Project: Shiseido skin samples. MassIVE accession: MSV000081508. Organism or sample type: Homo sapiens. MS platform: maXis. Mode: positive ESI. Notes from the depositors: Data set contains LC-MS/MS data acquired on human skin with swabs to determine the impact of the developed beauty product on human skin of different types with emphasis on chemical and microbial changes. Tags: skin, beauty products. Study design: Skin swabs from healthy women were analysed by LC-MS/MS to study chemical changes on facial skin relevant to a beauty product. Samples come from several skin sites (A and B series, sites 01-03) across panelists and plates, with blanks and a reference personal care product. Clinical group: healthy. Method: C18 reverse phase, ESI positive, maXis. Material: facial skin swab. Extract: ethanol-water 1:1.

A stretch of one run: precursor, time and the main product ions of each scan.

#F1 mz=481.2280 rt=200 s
133.086[9]; 207.056[6]; 233.072[11]; 234.073[9]; 240.114[7];
251.078[11]; 252.084[8]; 262.123[9]; 277.095[22]; 303.110[6];
321.122[7]; 409.179[7]; 436.211[12]; 447.235[48]; 447.739[23];
448.231[8]; 450.743[7]; 458.225[100]; 458.729[53]; 459.235[8];
460.229[8]; 481.229[10]

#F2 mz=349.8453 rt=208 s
89.060[80]; 107.070[5]; 111.076[5]; 124.082[8]; 133.085[100];
134.090[11]; 146.092[7]; 164.105[7]; 177.113[42]; 178.115[8];
199.121[4]; 212.135[5]; 221.139[8]; 233.069[14]; 239.155[5];
240.114[7]; 265.164[8]; 271.127[5]; 277.099[6]; 283.176[17];
327.200[8]; 349.846[30]

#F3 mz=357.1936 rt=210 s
89.060[100]; 102.068[63]; 131.024[20]; 131.058[20]; 133.083[65];
143.093[20]; 152.056[20]; 155.103[26]; 174.072[24]; 177.113[65];
196.086[21]; 207.057[27]; 221.134[48]; 227.112[30]; 240.119[25];
251.075[27]; 252.144[28]; 253.911[26]; 277.093[25]; 284.144[25];
284.168[24]; 339.391[22]

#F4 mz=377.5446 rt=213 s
89.060[68]; 102.066[9]; 107.071[7]; 124.083[8]; 131.071[12];
133.086[100]; 134.089[7]; 146.094[5]; 155.098[24]; 164.100[6];
168.109[7]; 175.099[6]; 177.111[54]; 199.124[14]; 221.138[25];
233.071[5]; 239.147[6]; 283.174[20]; 284.182[5]; 309.191[4];
327.199[9]; 371.230[6]

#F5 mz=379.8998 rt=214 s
89.060[86]; 102.069[13]; 103.074[5]; 107.068[6]; 133.085[100];
134.090[7]; 146.095[5]; 164.103[10]; 175.094[7]; 177.112[80];
179.117[6]; 188.107[10]; 199.108[6]; 199.129[5]; 221.133[12];
239.152[9]; 243.151[5]; 265.164[5]; 283.177[23]; 309.186[8];
327.207[9]; 371.229[6]

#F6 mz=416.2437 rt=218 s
80.053[4]; 87.042[4]; 89.060[57]; 102.068[7]; 107.072[5];
124.080[10]; 133.086[100]; 144.074[4]; 146.095[6]; 155.096[7];
164.103[4]; 166.090[5]; 175.093[7]; 177.112[67]; 178.117[5];
199.123[5]; 221.138[13]; 239.152[11]; 251.082[4]; 265.166[4];
283.174[16]; 327.203[6]

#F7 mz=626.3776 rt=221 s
89.060[30]; 124.081[18]; 131.070[16]; 133.086[100]; 145.023[16];
157.082[18]; 175.098[31]; 177.114[60]; 199.124[18]; 219.122[17];
221.137[89]; 278.024[18]; 327.199[21]; 472.576[28]; 480.842[27];
512.210[17]; 579.355[16]; 602.483[18]; 620.045[15]; 623.050[23];
624.290[17]; 624.351[16]

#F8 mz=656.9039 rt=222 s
89.060[37]; 111.074[8]; 131.094[7]; 133.085[79]; 161.117[8];
175.095[7]; 177.111[68]; 219.124[9]; 221.138[17]; 239.153[8];
276.152[14]; 287.145[7]; 327.204[11]; 353.226[11]; 371.229[12];
397.364[8]; 457.691[10]; 570.854[8]; 648.899[15]; 654.384[10];
655.386[100]; 656.904[39]

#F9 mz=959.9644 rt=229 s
203.113[10]; 271.094[11]; 313.228[9]; 327.127[8]; 383.072[9];
657.973[8]; 677.059[8]; 685.036[9]; 693.740[9]; 719.701[10];
772.645[10]; 785.737[10]; 803.588[9]; 817.904[9]; 828.212[9];
849.875[7]; 875.598[8]; 914.222[11]; 925.514[11]; 940.418[8];
950.000[8]; 959.964[100]

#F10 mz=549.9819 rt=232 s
87.050[13]; 89.059[44]; 102.067[15]; 117.092[15]; 133.087[100];
151.098[12]; 161.122[11]; 164.103[12]; 175.098[8]; 177.113[49];
178.116[13]; 199.128[12]; 207.067[8]; 221.138[30]; 232.129[8];
243.147[13]; 254.145[12]; 265.167[12]; 283.174[27]; 372.238[8];
503.309[9]; 548.299[11]

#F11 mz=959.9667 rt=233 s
263.167[7]; 280.069[6]; 311.689[7]; 317.076[7]; 358.136[6];
405.154[9]; 435.288[7]; 451.251[9]; 460.159[10]; 461.112[7];
481.130[8]; 759.503[6]; 832.674[6]; 844.728[11]; 883.235[7];
911.341[6]; 922.714[6]; 926.905[6]; 936.862[8]; 938.532[6];
956.195[6]; 959.966[100]

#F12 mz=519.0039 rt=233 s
89.060[31]; 133.085[50]; 177.051[32]; 231.065[29]; 248.944[24];
331.111[25]; 343.049[26]; 361.944[25]; 367.171[27]; 396.287[33];
414.930[27]; 417.150[25]; 434.831[26]; 447.232[27]; 464.205[31];
498.483[39]; 505.783[47]; 506.145[23]; 507.505[100]; 507.953[24];
511.701[29]; 516.504[30]

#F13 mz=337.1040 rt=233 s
125.095[13]; 185.131[11]; 203.188[11]; 234.922[19]; 237.082[8];
252.165[11]; 265.076[7]; 266.944[3]; 271.120[8]; 289.889[10];
313.996[2]; 314.924[2]; 322.138[12]; 335.183[9]; 335.230[10];
337.106[100]

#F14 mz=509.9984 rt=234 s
89.061[36]; 132.105[30]; 133.085[91]; 175.095[37]; 177.111[36];
189.080[31]; 193.058[32]; 244.933[42]; 277.102[34]; 283.174[31];
299.151[32]; 310.081[30]; 331.175[38]; 343.173[33]; 348.988[43];
365.201[31]; 451.952[31]; 481.262[53]; 497.262[47]; 498.494[97];
501.528[54]; 507.500[100]

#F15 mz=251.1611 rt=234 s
198.929[7]; 199.048[3]; 201.072[1]; 216.937[4]; 220.062[4];
227.070[2]; 234.952[29]; 235.044[4]; 248.949[6]; 251.161[100]

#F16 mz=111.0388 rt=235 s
79.017[53]; 87.004[100]; 90.973[5]; 92.989[40]; 100.009[39]

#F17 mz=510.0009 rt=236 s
89.057[27]; 133.085[67]; 155.102[14]; 175.109[13]; 194.102[14];
201.112[13]; 229.920[15]; 232.141[14]; 244.925[13]; 247.926[15];
281.159[17]; 337.114[14]; 354.066[20]; 386.888[14]; 425.060[13];
455.781[14]; 458.065[15]; 496.005[13]; 498.494[25]; 507.284[24];
507.504[100]; 508.492[31]

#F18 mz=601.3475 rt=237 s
107.072[39]; 113.060[20]; 131.067[19]; 133.086[100]; 134.093[17];
177.113[66]; 181.099[18]; 193.079[16]; 205.058[23]; 221.135[16];
239.148[16]; 283.171[16]; 352.169[15]; 369.236[14]; 376.005[22];
390.839[16]; 395.233[33]; 547.875[21]; 557.790[17]; 588.272[15];
591.466[23]; 599.336[16]

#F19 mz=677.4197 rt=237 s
87.042[44]; 89.058[60]; 103.094[44]; 109.028[37]; 133.086[100];
177.114[87]; 208.061[44]; 221.137[84]; 295.086[38]; 340.896[44];
368.379[39]; 395.763[58]; 416.270[40]; 493.576[57]; 497.287[40];
501.480[48]; 527.311[76]; 559.065[57]; 569.169[39]; 675.012[39];
675.244[49]; 675.710[48]

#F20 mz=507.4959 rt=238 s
85.064[48]; 89.061[63]; 133.085[100]; 181.064[56]; 195.116[52];
247.902[46]; 261.064[49]; 319.941[51]; 329.884[53]; 331.072[45];
331.170[44]; 348.839[59]; 390.362[47]; 410.845[47]; 423.483[44];
442.481[45]; 449.751[43]; 450.820[46]; 454.987[56]; 475.917[61];
480.504[63]; 505.234[73]

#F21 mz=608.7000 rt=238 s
89.091[19]; 125.097[23]; 133.086[46]; 143.106[23]; 167.091[26];
173.129[23]; 176.109[25]; 177.115[100]; 179.133[21]; 232.133[19];
251.077[21]; 267.120[19]; 349.898[31]; 391.812[21]; 405.863[21];
474.820[22]; 513.148[21]; 580.296[24]; 582.027[19]; 590.368[20];
601.681[21]; 605.203[24]

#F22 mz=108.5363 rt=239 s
79.019[100]; 88.024[77]; 90.949[57]; 96.006[11]; 100.033[64]

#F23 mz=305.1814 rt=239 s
137.059[26]; 224.101[18]; 225.059[9]; 245.152[100]; 246.161[12];
261.908[14]; 277.069[11]; 283.084[12]; 288.166[10]; 303.224[2]

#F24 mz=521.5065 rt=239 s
133.089[29]; 155.096[24]; 171.011[25]; 189.091[29]; 189.115[24];
192.015[23]; 199.037[23]; 241.076[24]; 253.011[28]; 319.319[23];
386.973[23]; 417.993[25]; 438.296[34]; 444.851[38]; 480.478[24];
490.244[25]; 498.490[100]; 498.600[30]; 507.494[68]; 507.532[28];
507.586[24]; 508.599[23]

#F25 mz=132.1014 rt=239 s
86.096[100]; 113.062[14]; 113.964[23]; 114.111[16]; 132.099[88]

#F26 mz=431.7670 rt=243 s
103.073[43]; 133.085[77]; 147.100[40]; 177.107[100]; 198.152[58];
208.057[49]; 241.065[55]; 245.131[42]; 279.176[57]; 285.067[51];
319.182[40]; 322.130[40]; 352.927[50]; 370.877[49]; 394.028[44];
402.095[50]; 402.209[50]; 404.898[50]; 408.313[40]; 417.273[53];
421.917[74]; 431.766[46]

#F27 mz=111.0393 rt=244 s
79.019[22]; 87.004[25]; 88.023[77]; 91.026[12]; 93.041[4];
97.028[100]; 99.014[52]; 100.032[25]

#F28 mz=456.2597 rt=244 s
103.074[19]; 133.087[18]; 180.103[14]; 213.039[11]; 231.054[10];
259.008[12]; 265.899[15]; 313.838[9]; 319.117[9]; 320.903[11];
343.845[12]; 351.879[13]; 369.134[11]; 377.656[9]; 398.489[11];
405.996[9]; 413.276[11]; 418.116[14]; 453.264[10]; 453.772[13];
454.263[11]; 456.259[100]

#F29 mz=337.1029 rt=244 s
107.068[11]; 135.002[2]; 170.857[7]; 239.092[9]; 242.095[12];
249.133[8]; 254.875[16]; 261.928[11]; 276.126[7]; 276.932[7];
278.196[10]; 294.177[7]; 297.052[8]; 310.913[7]; 327.894[4];
328.874[10]; 335.190[16]; 335.232[5]; 337.104[100]

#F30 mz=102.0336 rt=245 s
79.024[6]; 84.960[100]; 98.031[49]; 98.783[16]; 99.532[30]

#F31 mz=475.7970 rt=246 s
103.076[100]; 117.092[19]; 133.089[32]; 145.018[30]; 147.110[23];
177.112[33]; 232.896[25]; 233.067[26]; 265.002[27]; 286.113[19];
290.175[24]; 320.100[20]; 327.910[29]; 360.848[29]; 362.365[25];
373.861[28]; 389.386[22]; 389.756[19]; 426.844[34]; 450.731[23];
461.056[18]; 475.792[34]

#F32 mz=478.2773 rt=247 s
99.042[15]; 103.077[26]; 146.096[37]; 162.107[26]; 177.112[24];
200.163[17]; 207.062[22]; 233.117[17]; 245.149[15]; 249.037[16];
261.141[15]; 320.888[14]; 347.836[18]; 361.323[16]; 368.875[16];
388.843[17]; 459.253[19]; 461.994[16]; 462.935[17]; 475.797[19];
476.331[17]; 478.277[100]

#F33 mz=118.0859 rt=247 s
114.521[2]; 118.085[100]

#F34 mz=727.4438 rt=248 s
89.058[5]; 111.073[7]; 190.065[6]; 215.181[6]; 262.072[5];
397.058[5]; 438.176[5]; 446.847[5]; 453.258[6]; 487.151[5];
497.222[5]; 517.277[6]; 551.186[5]; 578.748[5]; 647.059[6];
667.856[6]; 692.860[8]; 695.143[6]; 705.793[6]; 717.121[6];
724.440[5]; 727.447[100]

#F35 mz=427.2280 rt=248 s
130.040[21]; 149.099[15]; 177.113[19]; 221.141[13]; 239.082[17];
260.004[13]; 262.024[19]; 314.860[17]; 335.087[12]; 369.401[13];
375.049[16]; 387.206[9]; 392.122[13]; 394.227[8]; 405.887[12];
409.029[7]; 409.263[8]; 422.911[10]; 424.088[20]; 425.243[29];
425.274[15]; 427.231[100]

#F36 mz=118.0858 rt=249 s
82.013[15]; 102.053[23]; 118.089[100]

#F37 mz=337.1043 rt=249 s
175.130[11]; 180.141[15]; 189.045[19]; 197.050[14]; 202.108[15];
221.124[11]; 236.006[20]; 262.884[20]; 264.863[21]; 265.157[22];
266.854[20]; 288.888[6]; 294.985[15]; 302.926[18]; 310.888[17];
328.844[20]; 335.177[22]; 335.218[82]; 337.107[100]

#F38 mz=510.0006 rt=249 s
89.065[25]; 103.076[100]; 117.089[40]; 124.089[24]; 127.075[16];
133.086[34]; 147.101[85]; 161.114[31]; 175.096[16]; 177.113[24];
178.960[17]; 180.103[17]; 189.040[20]; 218.123[15]; 239.146[16];
451.500[21]; 498.494[28]; 507.289[23]; 507.499[69]; 507.792[20];
507.995[34]; 508.292[26]

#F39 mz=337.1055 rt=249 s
151.095[9]; 169.093[12]; 190.877[16]; 207.050[9]; 208.942[9];
243.026[12]; 252.941[17]; 267.064[8]; 284.861[15]; 291.148[11];
293.203[14]; 295.186[14]; 300.789[6]; 301.135[15]; 318.875[13];
319.315[10]; 320.916[9]; 329.888[14]; 331.217[7]; 335.222[15];
335.268[6]; 337.101[100]

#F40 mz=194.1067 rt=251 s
99.080[74]; 115.076[31]; 130.967[48]; 131.084[60]; 152.057[100];
158.923[35]; 158.966[62]; 160.952[21]; 174.983[56]; 175.032[73];
176.979[85]; 177.038[54]

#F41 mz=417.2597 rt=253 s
103.074[87]; 132.064[65]; 133.086[64]; 133.101[62]; 147.098[77];
177.110[67]; 179.146[70]; 191.133[78]; 215.891[87]; 230.925[57];
245.077[69]; 246.151[55]; 253.172[67]; 279.170[69]; 320.807[55];
321.903[82]; 334.816[56]; 367.242[61]; 381.861[56]; 390.856[82];
399.856[100]; 408.858[75]

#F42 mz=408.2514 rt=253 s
158.099[51]; 177.117[59]; 191.125[75]; 209.086[47]; 221.111[42];
239.145[75]; 252.131[57]; 264.077[55]; 278.901[71]; 292.904[62];
293.182[51]; 310.928[100]; 318.842[52]; 335.873[50]; 359.875[60];
360.202[62]; 360.371[81]; 368.891[59]; 386.879[58]; 388.904[86];
397.362[93]; 398.457[98]

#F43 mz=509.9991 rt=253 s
87.044[8]; 133.091[16]; 177.110[8]; 196.084[12]; 213.110[9];
231.122[7]; 232.126[9]; 237.976[8]; 313.102[9]; 364.077[9];
393.221[7]; 459.299[9]; 470.449[8]; 475.904[7]; 487.095[8];
498.492[28]; 498.658[9]; 499.010[9]; 507.497[100]; 507.811[8];
507.993[14]; 508.236[8]

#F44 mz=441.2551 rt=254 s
103.076[28]; 112.986[11]; 133.091[13]; 158.089[12]; 167.099[10];
173.114[9]; 177.114[20]; 195.116[15]; 223.156[9]; 243.125[18];
255.097[9]; 265.097[10]; 285.161[9]; 303.212[11]; 379.327[9];
383.975[11]; 397.935[10]; 399.263[14]; 403.330[11]; 438.747[18];
438.783[10]; 441.255[100]

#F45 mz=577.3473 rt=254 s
103.076[56]; 121.058[52]; 129.092[56]; 131.067[50]; 133.086[96];
147.102[100]; 158.092[45]; 189.110[51]; 212.040[55]; 221.109[46];
221.136[52]; 239.150[67]; 263.124[49]; 294.111[52]; 349.973[42];
353.256[59]; 401.046[45]; 430.167[49]; 448.273[44]; 454.755[44];
493.761[42]; 559.276[53]

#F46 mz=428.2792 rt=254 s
89.059[48]; 103.076[82]; 113.052[39]; 133.085[84]; 136.913[32];
147.093[41]; 156.136[48]; 177.111[96]; 178.116[36]; 194.908[46];
213.044[52]; 330.384[38]; 334.859[34]; 352.878[32]; 379.659[33];
383.357[48]; 391.200[31]; 396.924[32]; 399.135[38]; 410.905[31];
426.247[59]; 426.749[100]

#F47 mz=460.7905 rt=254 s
89.059[16]; 103.075[100]; 117.093[14]; 129.091[15]; 133.092[15];
143.105[16]; 147.099[40]; 147.135[14]; 169.121[13]; 177.114[44];
189.109[12]; 191.126[13]; 199.095[16]; 265.884[13]; 283.177[17];
298.186[13]; 302.190[12]; 310.379[15]; 314.213[12]; 390.364[12];
400.322[11]; 421.111[11]

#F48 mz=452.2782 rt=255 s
103.074[99]; 117.093[100]; 125.092[30]; 133.084[60]; 147.100[86];
178.121[24]; 191.137[35]; 223.157[33]; 245.119[25]; 261.128[30];
275.850[35]; 317.034[41]; 331.145[21]; 374.963[29]; 385.246[46];
397.172[26]; 401.152[34]; 404.230[29]; 413.857[23]; 415.243[25];
450.223[55]; 450.761[33]

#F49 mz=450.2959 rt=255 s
89.062[60]; 97.067[28]; 102.068[63]; 113.076[31]; 129.091[33];
133.085[100]; 147.104[69]; 161.112[32]; 175.130[38]; 177.114[84];
178.110[31]; 190.119[34]; 221.141[37]; 235.157[35]; 242.870[30];
247.090[38]; 265.100[28]; 299.818[37]; 327.197[33]; 398.154[42];
435.297[33]; 448.263[56]

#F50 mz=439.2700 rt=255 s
89.060[74]; 103.082[64]; 133.085[100]; 138.097[60]; 167.916[62];
172.950[56]; 177.047[49]; 184.076[68]; 188.917[52]; 191.128[74];
212.098[50]; 237.107[52]; 297.193[57]; 302.812[59]; 314.817[48];
335.137[52]; 352.398[58]; 366.869[59]; 373.829[78]; 406.838[52];
437.254[83]; 437.287[57]

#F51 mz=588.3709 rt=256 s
88.047[87]; 111.071[92]; 133.086[74]; 147.109[69]; 177.114[89];
219.133[67]; 237.063[67]; 277.105[86]; 319.050[71]; 394.181[100];
439.158[70]; 440.368[81]; 467.452[86]; 471.665[73]; 504.849[74];
532.775[69]; 533.120[79]; 542.310[77]; 564.178[68]; 570.127[84];
585.504[86]; 586.314[69]

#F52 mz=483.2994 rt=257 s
103.076[100]; 117.091[14]; 133.085[10]; 144.085[9]; 147.102[26];
158.096[9]; 161.117[16]; 177.114[11]; 191.126[7]; 195.009[8];
210.127[7]; 235.148[13]; 246.146[8]; 270.125[7]; 310.912[8];
333.183[8]; 366.869[9]; 381.442[7]; 410.847[8]; 428.846[15];
464.874[8]; 480.835[7]

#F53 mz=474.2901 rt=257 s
87.042[20]; 89.071[25]; 103.076[100]; 117.090[28]; 127.080[26];
133.085[95]; 147.104[60]; 148.129[24]; 177.111[35]; 191.123[20];
195.109[26]; 223.153[22]; 245.148[21]; 253.169[20]; 297.201[19];
363.197[28]; 365.243[19]; 403.229[20]; 421.355[21]; 466.187[20];
472.192[31]; 472.310[20]

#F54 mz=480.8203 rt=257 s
103.073[100]; 111.078[40]; 117.093[41]; 121.082[36]; 147.105[46];
161.126[40]; 177.111[42]; 191.130[53]; 205.087[33]; 247.168[35];
269.158[36]; 270.144[37]; 290.170[38]; 307.159[34]; 355.836[39];
368.889[67]; 374.822[42]; 377.207[34]; 422.904[56]; 426.884[43];
450.237[36]; 479.242[51]

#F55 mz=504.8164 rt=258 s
103.075[100]; 117.090[48]; 129.094[28]; 133.085[41]; 147.100[31];
151.087[18]; 162.109[19]; 165.111[18]; 180.101[20]; 196.082[31];
209.138[21]; 217.125[25]; 231.142[21]; 235.159[29]; 253.151[22];
260.160[19]; 269.183[22]; 271.148[22]; 325.249[18]; 328.229[18];
502.841[26]; 503.306[20]

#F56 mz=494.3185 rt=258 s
103.076[100]; 107.072[19]; 117.091[44]; 131.107[14]; 133.084[13];
147.102[33]; 148.102[22]; 161.116[25]; 165.112[16]; 173.111[17];
177.118[32]; 219.164[17]; 267.185[18]; 271.958[13]; 290.163[16];
297.206[14]; 313.224[15]; 341.215[13]; 399.201[13]; 413.158[21];
492.289[16]; 492.783[16]

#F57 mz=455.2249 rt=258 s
87.044[34]; 89.058[80]; 103.074[100]; 123.082[39]; 135.100[43];
147.098[58]; 149.053[46]; 156.077[41]; 165.110[42]; 183.087[47];
203.093[41]; 209.143[35]; 225.116[48]; 253.159[40]; 264.821[42];
273.108[37]; 285.057[45]; 288.992[34]; 305.133[53]; 369.877[41];
400.945[43]; 453.193[34]

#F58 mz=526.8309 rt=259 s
87.042[14]; 89.057[13]; 103.077[100]; 117.092[32]; 133.084[63];
147.103[87]; 161.116[19]; 171.118[14]; 192.132[13]; 205.142[14];
217.124[20]; 221.135[22]; 226.163[14]; 233.070[16]; 267.172[14];
293.900[13]; 305.882[15]; 319.190[19]; 394.179[16]; 407.239[16];
423.171[13]; 526.834[56]

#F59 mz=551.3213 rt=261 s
89.061[8]; 101.060[5]; 103.076[24]; 117.088[16]; 133.087[11];
134.090[6]; 147.099[15]; 173.103[6]; 177.115[11]; 191.128[10];
246.143[5]; 289.068[5]; 301.170[14]; 328.203[6]; 358.816[5];
386.208[5]; 500.063[5]; 526.994[5]; 548.315[17]; 548.827[9];
549.310[9]; 551.320[100]

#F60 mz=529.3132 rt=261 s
89.061[25]; 103.076[26]; 105.081[27]; 133.078[27]; 161.113[24];
171.117[25]; 177.127[27]; 217.128[24]; 283.170[29]; 397.339[36];
424.477[25]; 426.241[32]; 433.937[29]; 454.804[35]; 504.304[23];
507.498[55]; 510.335[28]; 519.482[30]; 526.515[25]; 526.834[29];
527.329[25]; 529.314[100]
